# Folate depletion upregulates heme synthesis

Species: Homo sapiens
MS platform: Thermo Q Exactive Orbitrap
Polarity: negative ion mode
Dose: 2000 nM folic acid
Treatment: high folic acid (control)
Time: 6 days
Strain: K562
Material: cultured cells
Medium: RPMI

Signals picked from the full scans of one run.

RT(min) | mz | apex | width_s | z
4.37 | 862.587 | 1.3e5 | 19 | 1
4.37 | 85.027 | 1.1e5 | 11 | -
4.37 | 166.014 | 1.1e5 | 26 | -
4.37 | 347.073 | 8.8e4 | 8 | -
4.40 | 350.109 | 7.1e5 | 8 | 1
4.40 | 439.099 | 3.7e5 | 14 | 1
4.40 | 159.030 | 2.4e5 | 19 | -
4.40 | 251.041 | 1.9e5 | 18 | -
4.40 | 325.068 | 1.6e5 | 22 | -
4.40 | 214.072 | 1.5e5 | 24 | -
4.40 | 329.063 | 1.3e5 | 42 | -
4.40 | 263.004 | 1.2e5 | 9 | -
4.40 | 322.114 | 1.1e5 | 8 | -
4.40 | 196.998 | 9.5e4 | 60 | -
4.40 | 130.015 | 9.4e4 | 13 | -
4.40 | 136.040 | 8.9e4 | 26 | -
4.42 | 253.046 | 3.5e5 | 13 | -
4.42 | 290.051 | 7.9e4 | 29 | -
4.44 | 206.067 | 6.8e5 | 22 | 1
4.44 | 192.051 | 6.4e5 | 11 | -
4.44 | 132.012 | 6.4e5 | 11 | -
4.44 | 271.057 | 5.0e5 | 11 | 1
4.44 | 232.046 | 3.7e5 | 31 | -
4.44 | 75.011 | 3.2e5 | 13 | -
4.44 | 352.125 | 2.1e5 | 8 | -
4.44 | 242.067 | 2.0e5 | 61 | -
4.44 | 437.214 | 2.0e5 | 9 | 1
4.44 | 386.969 | 1.8e5 | 8 | -
4.44 | 354.047 | 1.8e5 | 10 | -
4.44 | 396.057 | 1.3e5 | 12 | -
4.44 | 115.999 | 1.2e5 | 9 | -
4.44 | 225.052 | 1.2e5 | 11 | -
4.44 | 321.082 | 1.2e5 | 12 | -
4.44 | 301.068 | 1.1e5 | 84 | -
4.44 | 303.083 | 1.0e5 | 17 | -
4.44 | 191.020 | 9.7e4 | 22 | -
4.44 | 357.094 | 8.3e4 | 10 | -
4.44 | 305.062 | 8.0e4 | 15 | -
4.46 | 269.030 | 5.3e5 | 12 | 1
4.46 | 240.085 | 2.6e5 | 10 | -
4.46 | 322.077 | 2.0e5 | 13 | -
4.46 | 425.003 | 1.4e5 | 9 | -
4.46 | 364.125 | 1.3e5 | 10 | -
4.46 | 334.059 | 1.2e5 | 7 | -
4.46 | 341.051 | 8.4e4 | 19 | -
4.48 | 90.028 | 7.0e5 | 11 | 1
4.48 | 357.075 | 5.7e5 | 9 | 1
4.48 | 230.030 | 3.9e5 | 13 | 1
4.48 | 359.115 | 3.8e5 | 7 | -
4.48 | 217.035 | 2.9e5 | 15 | -
4.48 | 146.082 | 2.3e5 | 15 | -
4.48 | 88.040 | 2.1e5 | 24 | -
4.48 | 177.041 | 2.1e5 | 13 | -
4.48 | 319.048 | 1.8e5 | 7 | -
4.48 | 356.079 | 1.7e5 | 7 | -
4.48 | 169.062 | 1.4e5 | 24 | -
4.48 | 100.004 | 1.3e5 | 39 | -
4.48 | 276.072 | 1.2e5 | 31 | -
4.48 | 88.988 | 1.0e5 | 13 | -
4.48 | 427.133 | 9.6e4 | 11 | -
4.48 | 343.078 | 9.5e4 | 25 | -
4.48 | 363.057 | 9.2e4 | 10 | -
4.48 | 348.075 | 8.7e4 | 11 | -
4.48 | 461.075 | 8.0e4 | 6 | -
4.48 | 266.030 | 7.7e4 | 9 | -
4.48 | 369.058 | 7.7e4 | 13 | -
4.49 | 332.976 | 7.7e4 | 11 | -
4.51 | 99.009 | 7.5e5 | 15 | -
4.51 | 101.024 | 6.1e5 | 35 | -
4.51 | 373.104 | 5.2e5 | 13 | 1
4.51 | 477.069 | 4.0e5 | 9 | 1
4.51 | 363.074 | 3.5e5 | 9 | 1
4.51 | 265.002 | 2.0e5 | 10 | -
4.51 | 317.051 | 1.7e5 | 16 | -
4.51 | 342.045 | 1.6e5 | 10 | -
4.51 | 302.077 | 1.4e5 | 12 | -
4.51 | 292.067 | 1.3e5 | 11 | -
4.51 | 291.053 | 1.3e5 | 9 | -
4.51 | 171.030 | 1.3e5 | 43 | -
4.51 | 476.073 | 1.2e5 | 9 | -
4.51 | 288.053 | 1.1e5 | 10 | -
4.51 | 332.043 | 1.1e5 | 7 | -
4.51 | 312.035 | 1.1e5 | 13 | -
4.51 | 139.051 | 1.0e5 | 9 | -
4.51 | 212.028 | 9.9e4 | 52 | -
4.51 | 441.115 | 9.7e4 | 47 | -
4.51 | 166.051 | 8.7e4 | 39 | -
4.51 | 389.084 | 8.7e4 | 15 | -
4.51 | 388.051 | 8.4e4 | 12 | -
4.51 | 446.094 | 8.4e4 | 11 | -
4.51 | 443.094 | 7.8e4 | 21 | -
4.53 | 221.030 | 7.3e5 | 13 | -
4.53 | 288.041 | 3.9e5 | 11 | -
4.53 | 318.083 | 3.4e5 | 83 | 1
4.53 | 363.037 | 1.7e5 | 7 | -
4.53 | 562.159 | 8.9e4 | 13 | -
4.55 | 304.067 | 5.3e5 | 20 | 1
4.55 | 332.062 | 4.3e5 | 43 | 1
4.55 | 110.976 | 4.0e5 | 13 | -
4.55 | 430.099 | 3.6e5 | 24 | 1
4.55 | 307.112 | 3.4e5 | 14 | -
4.55 | 374.073 | 3.3e5 | 21 | -
4.55 | 272.041 | 3.2e5 | 41 | 1
4.55 | 112.004 | 3.2e5 | 22 | -
4.55 | 358.041 | 2.4e5 | 12 | -
4.55 | 149.045 | 2.4e5 | 15 | -
4.55 | 183.041 | 2.2e5 | 19 | -
4.55 | 115.076 | 2.1e5 | 223 | -
4.55 | 170.018 | 1.8e5 | 17 | -
4.55 | 424.036 | 1.6e5 | 10 | -
4.55 | 163.051 | 1.6e5 | 15 | -
4.55 | 357.046 | 1.6e5 | 39 | -
4.55 | 281.041 | 1.4e5 | 32 | -
4.55 | 227.201 | 1.4e5 | 77 | -
4.55 | 181.062 | 1.3e5 | 17 | -
4.55 | 303.053 | 1.3e5 | 7 | -
4.55 | 276.044 | 1.3e5 | 5 | -
4.55 | 392.084 | 1.2e5 | 23 | -
4.55 | 311.169 | 1.1e5 | 11 | -
4.55 | 361.058 | 9.6e4 | 13 | -
4.55 | 323.062 | 9.5e4 | 32 | -
4.55 | 331.047 | 8.6e4 | 6 | -
4.55 | 465.050 | 8.6e4 | 11 | -
4.55 | 421.088 | 8.0e4 | 6 | -
4.55 | 294.073 | 8.0e4 | 15 | -
4.55 | 243.051 | 7.7e4 | 25 | -
4.57 | 430.060 | 3.0e5 | 12 | 1
4.57 | 393.046 | 2.5e5 | 19 | -
4.57 | 263.040 | 1.5e5 | 13 | -
4.57 | 329.032 | 1.2e5 | 11 | -
4.58 | 432.078 | 7.2e5 | 30 | 1
4.58 | 144.030 | 5.0e5 | 17 | -
4.58 | 199.072 | 4.7e5 | 22 | -
4.58 | 307.031 | 3.5e5 | 14 | -
4.58 | 286.057 | 3.3e5 | 41 | 1
4.58 | 387.057 | 2.7e5 | 12 | -
4.58 | 303.036 | 2.5e5 | 17 | -
4.58 | 326.050 | 2.5e5 | 14 | -
4.58 | 285.025 | 1.8e5 | 12 | -
4.58 | 154.062 | 1.5e5 | 26 | -
4.58 | 270.023 | 1.5e5 | 18 | -
4.58 | 193.061 | 1.3e5 | 22 | -
4.58 | 373.089 | 1.3e5 | 8 | -
4.58 | 84.009 | 1.2e5 | 13 | -
4.58 | 397.129 | 1.2e5 | 12 | -
4.58 | 154.087 | 1.1e5 | 56 | -
4.58 | 183.017 | 1.1e5 | 15 | -
4.58 | 124.038 | 1.1e5 | 19 | -
4.58 | 243.026 | 1.0e5 | 13 | -
4.58 | 312.072 | 9.4e4 | 11 | -
4.58 | 341.080 | 8.9e4 | 22 | -
4.58 | 427.061 | 7.8e4 | 16 | -
4.58 | 355.078 | 7.8e4 | 17 | -
4.62 | 194.530 | 4.4e5 | 22 | -
4.62 | 215.535 | 3.9e5 | 22 | -
4.62 | 115.070 | 3.5e5 | 15 | -
4.62 | 127.999 | 2.2e5 | 13 | -
4.62 | 406.039 | 2.1e5 | 22 | -
4.62 | 327.056 | 1.7e5 | 13 | -
4.62 | 350.073 | 1.5e5 | 26 | -
4.62 | 228.127 | 1.3e5 | 18 | -
4.62 | 291.072 | 1.3e5 | 17 | -
4.62 | 229.083 | 1.2e5 | 16 | -
4.62 | 135.945 | 1.0e5 | 9 | -
4.62 | 327.052 | 1.0e5 | 6 | -
4.62 | 295.009 | 9.5e4 | 5 | -
4.62 | 308.116 | 8.5e4 | 11 | -
4.65 | 187.038 | 7.6e5 | 15 | -
4.65 | 208.023 | 6.5e5 | 19 | -
4.65 | 356.062 | 5.5e5 | 12 | -
4.65 | 241.083 | 4.2e5 | 20 | -
4.65 | 186.055 | 3.6e5 | 11 | -
4.65 | 171.139 | 3.4e5 | 225 | -
4.65 | 85.029 | 3.2e5 | 26 | -
4.65 | 413.082 | 3.0e5 | 16 | 1
4.65 | 411.045 | 2.8e5 | 13 | -
4.65 | 153.030 | 2.0e5 | 52 | -
4.65 | 118.051 | 1.4e5 | 19 | -
4.65 | 342.096 | 1.4e5 | 16 | 2
4.65 | 491.085 | 1.3e5 | 13 | -
4.65 | 82.030 | 1.2e5 | 13 | -
4.65 | 685.204 | 1.1e5 | 24 | -
4.65 | 219.051 | 1.1e5 | 22 | -
4.65 | 345.094 | 1.0e5 | 21 | -
4.65 | 341.099 | 9.4e4 | 6 | -
4.65 | 168.082 | 9.4e4 | 76 | -
4.65 | 87.045 | 9.3e4 | 17 | -
4.65 | 302.088 | 8.9e4 | 16 | -
4.65 | 405.083 | 8.9e4 | 17 | -
4.65 | 239.020 | 8.7e4 | 13 | -
4.65 | 139.004 | 8.3e4 | 17 | -
4.65 | 299.052 | 8.0e4 | 13 | -
4.69 | 406.080 | 4.7e5 | 14 | 1
4.69 | 313.068 | 3.9e5 | 22 | 1
4.69 | 154.015 | 3.4e5 | 26 | -
4.69 | 167.046 | 3.3e5 | 45 | -
4.69 | 186.108 | 3.2e5 | 9 | -
4.69 | 88.004 | 3.1e5 | 19 | -
4.69 | 151.051 | 2.7e5 | 15 | -
4.69 | 186.059 | 1.8e5 | 9 | -
